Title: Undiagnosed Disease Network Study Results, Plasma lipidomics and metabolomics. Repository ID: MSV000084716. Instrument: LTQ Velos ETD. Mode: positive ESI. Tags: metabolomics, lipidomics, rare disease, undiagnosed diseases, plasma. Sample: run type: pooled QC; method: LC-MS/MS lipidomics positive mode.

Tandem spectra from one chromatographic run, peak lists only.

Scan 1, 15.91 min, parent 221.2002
203.118 100.0
179.088 21.9
163.062 20.5
175.106 20.0
123.020 17.8
161.199 8.4
193.144 8.1
204.115 6.4
124.995 6.2
177.105 5.7
162.152 4.6
111.038 4.4
109.029 4.3
147.071 4.2

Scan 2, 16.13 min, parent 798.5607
184.056 100.0
739.585 35.7
740.637 6.0
780.577 5.5
738.935 5.0
724.644 4.5
781.633 3.9
695.555 2.8
615.689 2.8
634.184 2.7
503.425 2.5
657.771 2.2

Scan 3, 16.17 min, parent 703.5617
184.034 100.0
185.040 28.4
685.604 12.6
186.024 10.1
684.662 4.8

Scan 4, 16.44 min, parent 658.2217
237.079 100.0
239.075 41.3
238.079 30.6
163.060 6.3
311.097 5.0
313.095 4.7
312.097 2.1

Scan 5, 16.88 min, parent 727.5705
183.991 100.0
668.481 57.5
709.566 11.7
667.678 3.1
544.472 2.3

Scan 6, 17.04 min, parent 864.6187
806.659 100.0
779.651 36.8
804.650 17.6
805.568 11.2
524.366 7.9
847.760 7.2
681.606 7.2
846.706 7.1
832.871 6.9
580.305 5.6
608.559 5.6
643.579 5.1
846.046 5.0
808.549 4.9

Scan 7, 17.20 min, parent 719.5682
184.024 100.0
701.610 17.2
595.524 15.5
184.939 3.7

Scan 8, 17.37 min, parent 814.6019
184.073 100.0
502.328 37.8
503.332 18.4
524.311 8.6
526.331 7.7
504.342 7.3
599.503 5.2
786.450 4.9
703.699 4.3
163.015 4.2
249.949 3.8
525.316 3.6
420.262 3.1
625.756 3.1

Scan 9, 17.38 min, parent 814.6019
673.693 100.0
502.349 40.2
755.567 25.7
503.363 24.3
796.646 23.0
756.662 21.3
674.602 18.0
782.676 15.1
184.082 12.8
544.373 12.0
504.390 10.6
526.452 8.3
797.686 7.6
805.765 6.8

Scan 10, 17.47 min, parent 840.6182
184.073 100.0
657.485 22.7
219.968 15.0
146.982 13.5
455.185 12.5
502.331 11.5
237.991 10.0
808.479 9.8
459.214 6.2
237.973 5.9
227.201 5.9
556.235 5.0
524.211 4.6
733.801 4.2

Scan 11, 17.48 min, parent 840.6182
781.596 100.0
560.385 47.5
556.339 42.0
808.703 40.4
782.631 36.5
780.765 26.4
657.538 16.5
739.619 14.3
502.489 12.8
823.730 12.0
804.643 11.8
599.518 10.6
805.809 10.3
184.052 9.4

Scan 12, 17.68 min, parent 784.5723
184.032 100.0
185.009 28.2
725.517 14.3
186.046 10.1

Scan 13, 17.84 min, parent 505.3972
497.000 100.0
487.497 58.9
488.312 18.3
445.213 11.8
447.409 11.2
417.319 7.3
497.913 7.3
448.341 6.9
473.525 6.6
407.946 6.3
379.428 6.2
336.197 6.0
459.294 5.8
375.307 5.7

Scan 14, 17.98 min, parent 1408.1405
704.651 100.0
703.788 92.4
887.715 77.3
886.788 54.4
705.580 21.9
888.644 20.2
718.678 4.1
889.618 4.1
717.684 3.6
706.587 3.2
686.680 3.2
685.669 2.8

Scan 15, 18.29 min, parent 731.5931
184.073 100.0
185.076 24.4
186.077 10.4
237.078 3.4
124.999 2.5

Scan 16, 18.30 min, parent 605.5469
605.554 100.0
265.206 33.8
267.167 12.6
247.189 7.2
321.264 5.4
531.501 5.3
134.998 3.1
249.184 2.5
151.024 2.3
165.044 2.1
137.004 2.0
149.058 1.8
163.021 1.7
153.011 1.4

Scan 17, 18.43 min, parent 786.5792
184.073 100.0
185.076 44.8
186.077 44.5
187.081 10.6
124.999 5.1
645.482 3.2
127.004 2.0

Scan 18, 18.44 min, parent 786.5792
184.005 100.0
185.993 48.0
185.004 47.3
743.480 16.5
645.583 13.4
187.011 9.6

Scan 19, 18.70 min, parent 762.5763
184.054 100.0
185.036 47.8
186.037 45.3
187.066 10.0

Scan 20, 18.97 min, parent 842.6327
184.073 100.0
659.498 68.8
146.981 27.8
783.491 12.5
637.517 11.2
231.894 3.2
768.129 3.1
623.788 3.0
229.227 2.8
808.010 2.8
455.262 2.8
661.415 2.6
477.365 2.6
175.939 2.5

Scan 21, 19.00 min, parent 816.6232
183.991 100.0
758.614 20.2
550.328 16.2
674.896 12.6
675.718 8.6
757.594 7.9
504.370 5.5
773.617 3.3
506.416 3.0
799.751 2.9
505.402 2.7
798.923 2.4

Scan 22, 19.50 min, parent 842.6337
784.666 100.0
783.516 96.6
183.966 25.1
458.318 14.4
810.653 11.0
782.542 8.8
824.829 7.6
659.561 5.4
700.815 5.2
504.472 5.0
657.975 4.5
812.509 4.4
832.653 4.4
462.388 3.8

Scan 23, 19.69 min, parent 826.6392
767.630 100.0
768.700 47.8
184.041 20.2
808.723 14.6
794.688 9.6
790.703 8.6
643.560 8.3
545.497 7.7
546.805 7.7
765.811 7.5
796.924 7.2
462.438 6.2
791.666 6.1
783.586 5.7

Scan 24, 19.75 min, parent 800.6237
184.041 100.0
771.341 54.4
185.066 25.5
741.651 25.3
464.395 20.4
490.455 14.1
186.137 12.2
742.658 11.3
520.444 10.8
611.631 5.6
585.576 4.4
676.747 4.3
465.552 4.1
491.439 4.1

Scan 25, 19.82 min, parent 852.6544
793.592 100.0
794.657 61.0
792.502 33.2
627.551 17.2
490.334 13.6
669.638 10.7
834.640 10.7
817.612 8.2
479.296 7.5
839.049 7.3
816.606 7.0
833.566 6.1
835.625 6.1
790.611 5.6

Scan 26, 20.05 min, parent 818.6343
760.624 100.0
759.536 38.7
184.014 35.5
758.572 6.2
689.874 2.8
690.558 2.2
552.477 2.1
478.332 2.0

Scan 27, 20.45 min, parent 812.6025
184.013 100.0
184.983 27.8
185.982 10.5

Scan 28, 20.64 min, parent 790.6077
184.073 100.0
186.077 45.3
185.077 41.0
187.081 10.7
124.999 4.2

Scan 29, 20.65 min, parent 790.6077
183.993 100.0
185.005 49.0
186.003 44.5
187.013 10.3
188.021 2.5

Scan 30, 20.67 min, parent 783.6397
183.977 100.0
765.761 13.4
724.623 10.7
185.100 5.1
